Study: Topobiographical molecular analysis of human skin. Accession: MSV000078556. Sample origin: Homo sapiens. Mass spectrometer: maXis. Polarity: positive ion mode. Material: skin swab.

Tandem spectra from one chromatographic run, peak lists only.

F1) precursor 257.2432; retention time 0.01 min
strong (>30%): 257.247
medium (5-30%): 103.075 105.034 111.123 117.087 119.084 174.931 187.171 218.936 219.139

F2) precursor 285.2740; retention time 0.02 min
strong (>30%): 97.097 104.077 105.030 112.120 125.099 133.041 153.127 177.168 265.254 266.253

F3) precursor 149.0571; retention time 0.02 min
strong (>30%): 149.059
medium (5-30%): 95.008 105.033 106.041 116.928 119.060 133.000 135.944

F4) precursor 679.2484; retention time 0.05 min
strong (>30%): 337.103 365.136
medium (5-30%): 330.852 338.108 366.135 446.031 524.598 551.869 616.100
weak (<5%): 335.184

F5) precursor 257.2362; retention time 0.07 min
strong (>30%): 90.067 102.982 103.074 125.100 163.077 188.170 195.912 211.131 215.020 220.123

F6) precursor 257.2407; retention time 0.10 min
strong (>30%): 103.076 107.084 149.133 163.075 173.156 187.165 196.051 209.057 231.933 236.071

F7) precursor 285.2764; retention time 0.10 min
strong (>30%): 285.277
medium (5-30%): 149.135 187.167 195.172 229.028 247.240 259.021 267.170 267.261 283.259

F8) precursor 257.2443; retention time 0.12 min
strong (>30%): 257.247
medium (5-30%): 103.080 105.033 117.089 163.076 236.936 239.127
weak (<5%): 119.086 125.099 241.144

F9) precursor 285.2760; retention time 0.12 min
strong (>30%): 285.278
medium (5-30%): 105.037 109.101 113.131 199.175 215.195 247.239 265.251 276.168 283.029

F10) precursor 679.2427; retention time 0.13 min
strong (>30%): 337.104 365.135
medium (5-30%): 338.106 366.138 551.570
weak (<5%): 277.110 318.379 513.654 637.537 651.067

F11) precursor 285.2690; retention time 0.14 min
strong (>30%): 125.063 139.117 145.120 205.185 209.114 213.184 219.200 247.236 265.249 283.267

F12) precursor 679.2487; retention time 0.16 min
strong (>30%): 337.103 365.134
medium (5-30%): 338.107 339.109 366.135
weak (<5%): 194.043 339.210 367.136 496.598 621.629

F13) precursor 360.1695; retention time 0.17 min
strong (>30%): 105.033 163.075
medium (5-30%): 106.038 164.079
weak (<5%): 103.053 221.908 263.165 321.028 345.198 357.305

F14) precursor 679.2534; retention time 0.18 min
strong (>30%): 337.104 365.134
medium (5-30%): 338.106 366.135 367.141
weak (<5%): 243.093 339.111 345.167 427.106 660.179

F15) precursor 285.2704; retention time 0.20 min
strong (>30%): 107.086 131.105 154.038 185.158 201.184 243.226 258.107 263.101 265.249 283.149

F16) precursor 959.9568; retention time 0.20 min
strong (>30%): 959.962
medium (5-30%): 90.975 285.030 302.979 368.873 443.181 812.847 874.858 898.115 957.974

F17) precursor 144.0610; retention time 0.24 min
strong (>30%): 144.063
medium (5-30%): 120.059 128.017
weak (<5%): 101.075 111.003 114.027 119.038 125.049 132.039 139.026

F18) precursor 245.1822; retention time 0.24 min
strong (>30%): 245.185
medium (5-30%): 114.091
weak (<5%): 115.095 122.079 158.117 159.122 203.053 225.097 230.111 243.104

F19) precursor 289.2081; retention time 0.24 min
strong (>30%): 158.116 289.212
medium (5-30%): 114.091
weak (<5%): 115.092 132.100 150.979 160.123 200.042 216.011 243.986

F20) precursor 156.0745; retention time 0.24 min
strong (>30%): 110.071 156.076
medium (5-30%): 93.045 111.073
weak (<5%): 95.061 111.053

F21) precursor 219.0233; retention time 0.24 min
strong (>30%): 219.026
medium (5-30%): 116.999 176.040 192.118 197.099 199.027 200.038 200.088 203.047 217.103

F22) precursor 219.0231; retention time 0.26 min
strong (>30%): 217.104 219.026
medium (5-30%): 114.094 130.052 161.033 162.104 173.125 176.041 201.077 217.155

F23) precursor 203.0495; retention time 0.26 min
strong (>30%): 203.052
medium (5-30%): 118.065 144.060 144.081 146.060 188.069
weak (<5%): 132.079 159.112 178.000 201.108

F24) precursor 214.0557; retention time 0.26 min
strong (>30%): 214.058
medium (5-30%): 110.069 116.071 139.050 152.031 174.015 193.002 212.090
weak (<5%): 155.069 157.073

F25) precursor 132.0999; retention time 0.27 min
strong (>30%): 130.096 132.101
medium (5-30%): 112.085 116.071 117.074 130.050 130.156
weak (<5%): 109.041 110.976 116.034

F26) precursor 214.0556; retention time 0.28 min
strong (>30%): 214.057
medium (5-30%): 110.065 145.043 151.076 152.031 156.075 195.085 203.044 206.126 212.091

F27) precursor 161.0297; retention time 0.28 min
strong (>30%): 113.070 159.076 161.031
medium (5-30%): 105.034 114.034 114.055 114.073 115.087 141.091 159.121

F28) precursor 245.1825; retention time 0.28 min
strong (>30%): 245.185
medium (5-30%): 114.090 116.073 118.086 158.118 183.099 243.110
weak (<5%): 115.093 203.052 243.057

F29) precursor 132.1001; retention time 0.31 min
strong (>30%): 130.050 132.101
medium (5-30%): 112.086 115.087 116.034 116.071 130.097 130.159
weak (<5%): 101.906 103.057

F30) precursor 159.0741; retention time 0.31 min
strong (>30%): 113.071 157.081 159.075
medium (5-30%): 100.075 111.070 113.023 114.056 115.086 116.070 141.089

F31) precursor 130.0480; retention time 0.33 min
strong (>30%): 130.050
medium (5-30%): 112.087
weak (<5%): 86.094 110.978 113.058 113.091 125.016 128.028

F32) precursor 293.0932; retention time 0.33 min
strong (>30%): 160.060 293.097
medium (5-30%): 114.057 120.081 122.079 130.049 132.064 139.041 166.084 291.131

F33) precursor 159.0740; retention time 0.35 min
strong (>30%): 113.071 159.076
medium (5-30%): 100.074 111.073 114.053 115.087 116.070 139.084 141.090 157.081

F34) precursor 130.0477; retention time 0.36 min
strong (>30%): 130.050
weak (<5%): 81.882 102.054 108.042 112.086 114.058 116.067 119.036 126.020 128.024

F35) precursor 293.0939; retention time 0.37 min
strong (>30%): 160.060 293.097
medium (5-30%): 114.053 120.084 130.051 132.064 161.064 166.084 200.043 247.093

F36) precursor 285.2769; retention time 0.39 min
strong (>30%): 285.278
medium (5-30%): 110.037 129.067 135.115 139.061 152.055 156.075 173.154 245.188 283.182

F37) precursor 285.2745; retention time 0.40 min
strong (>30%): 285.276
medium (5-30%): 117.095 130.048 157.118 178.167 201.029 245.182 249.181 265.256 283.262

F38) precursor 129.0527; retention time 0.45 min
strong (>30%): 99.046 101.006 102.050 105.038 110.972 111.024 127.074 127.107

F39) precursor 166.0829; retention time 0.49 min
strong (>30%): 120.080 166.085
medium (5-30%): 103.052 121.083 149.060
weak (<5%): 106.036 131.049 164.078

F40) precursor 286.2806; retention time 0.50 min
strong (>30%): 105.032 126.128 131.109 139.028 152.056 180.035 286.282
medium (5-30%): 117.090 239.095 271.169

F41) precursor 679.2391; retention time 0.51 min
strong (>30%): 337.103 365.135
medium (5-30%): 230.954 289.014 336.823 338.105 339.106 366.138 367.137 370.842

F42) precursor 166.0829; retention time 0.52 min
strong (>30%): 120.080 166.086
medium (5-30%): 103.053 121.085 122.086 131.051 149.060 164.080
weak (<5%): 112.972 150.063

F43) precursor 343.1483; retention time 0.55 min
strong (>30%): 163.075
medium (5-30%): 105.034 164.078 183.099
weak (<5%): 104.969 165.084 181.087 199.088 313.098 340.691

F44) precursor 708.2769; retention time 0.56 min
strong (>30%): 365.134 366.140
medium (5-30%): 227.091 247.011 337.107 361.903 548.194 556.019 572.929 590.870

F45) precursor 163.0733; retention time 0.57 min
strong (>30%): 105.032 120.080 163.074
medium (5-30%): 103.054 123.041 129.049 131.044 138.983 142.956 143.999

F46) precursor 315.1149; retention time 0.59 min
strong (>30%): 149.059
medium (5-30%): 105.033 150.063
weak (<5%): 162.028 166.094 183.102 244.098 251.827 260.919 297.032

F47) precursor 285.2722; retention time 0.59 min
strong (>30%): 97.065 107.094 133.108 140.976 149.060 149.134 167.138 198.987 201.184 283.160

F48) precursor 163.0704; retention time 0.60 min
strong (>30%): 105.032 120.079 163.074
medium (5-30%): 103.055 108.036 126.045 127.076 143.001 147.079 159.040

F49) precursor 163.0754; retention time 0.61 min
strong (>30%): 105.032 120.080 163.074
medium (5-30%): 103.054 106.035 118.066 131.048 138.059 141.032 149.060

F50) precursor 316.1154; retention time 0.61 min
strong (>30%): 149.059
medium (5-30%): 105.033 150.061 166.087 300.238
weak (<5%): 138.038 157.088 177.091 197.063 249.178

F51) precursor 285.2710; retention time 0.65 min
strong (>30%): 95.080 117.091 121.099 138.136 141.122 143.978 211.935 264.880 266.246 283.256

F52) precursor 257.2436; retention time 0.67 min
strong (>30%): 257.246
medium (5-30%): 93.070 115.999 131.103 144.028 163.151 173.149 180.003 201.188 244.157

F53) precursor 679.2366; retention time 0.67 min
strong (>30%): 337.104 365.136 366.136
medium (5-30%): 137.061 209.074 319.160 338.105 367.147 566.915 615.655

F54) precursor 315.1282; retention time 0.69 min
strong (>30%): 105.033 149.059
medium (5-30%): 150.062 151.062 163.021
weak (<5%): 115.076 126.101 177.089 203.103 296.190

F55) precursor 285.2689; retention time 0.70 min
strong (>30%): 107.084 108.999 143.110 154.023 224.209 243.227 247.238 266.228 266.251 267.046

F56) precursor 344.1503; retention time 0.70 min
strong (>30%): 105.033 163.075
medium (5-30%): 164.075
weak (<5%): 106.034 107.040 117.066 149.053 158.009 251.011 258.027

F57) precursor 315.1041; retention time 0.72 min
strong (>30%): 149.058
medium (5-30%): 105.033 150.061
weak (<5%): 167.970 177.087 268.054 299.043

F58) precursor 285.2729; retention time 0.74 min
strong (>30%): 285.277
medium (5-30%): 97.101 139.109 247.243 265.258 267.124
weak (<5%): 156.073 173.152 199.164 243.229

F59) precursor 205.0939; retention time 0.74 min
strong (>30%): 188.070
medium (5-30%): 82.878 96.938 105.033 110.976 144.082 146.058 189.072 193.100 205.094

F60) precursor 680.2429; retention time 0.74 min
strong (>30%): 337.103 365.134 366.137
medium (5-30%): 244.104 277.855 292.969 296.864 338.111 365.691 367.146
